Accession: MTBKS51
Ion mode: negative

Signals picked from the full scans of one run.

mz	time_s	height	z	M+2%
100.935	429	1.4e1	-	-
603.309	429	4.1e0	-	-
674.619	429	2.0e0	-	-
183.015	429	1.7e1	-	-
215.867	429	7.4e0	-	-
150.914	429	2.0e0	-	-
146.939	430	2.3e1	-	-
199.846	430	7.1e0	-	-
148.894	430	4.1e0	-	-
705.250	430	3.0e0	-	-
128.935	430	2.0e0	-	-
141.870	430	6.1e0	-	-
125.872	431	1.8e1	-	-
127.946	431	4.1e0	-	-
178.855	431	3.0e0	-	-
155.863	431	3.0e0	-	-
103.918	431	1.7e1	-	-
127.871	431	1.5e1	-	-
569.689	431	2.0e0	-	-
537.737	432	2.0e0	-	-
117.928	432	2.3e1	-	-
218.860	432	7.8e0	-	-
100.958	432	2.9e0	-	-
190.929	433	9.1e0	-	-
125.876	433	1.8e1	-	-
145.932	433	1.7e1	-	-
128.935	433	2.0e0	-	-
469.781	434	8.1e0	-	-
677.134	434	3.0e0	-	-
142.885	434	6.1e0	-	-
155.889	434	3.0e0	-	-
235.927	435	4.1e0	-	-
227.787	435	3.0e0	-	-
167.871	435	4.1e0	-	-
118.934	436	1.1e1	-	-
217.865	436	1.1e1	-	-
158.944	436	3.0e0	-	-
233.923	436	3.0e0	-	-
156.938	437	2.0e0	-	-
173.872	437	1.9e1	-	-
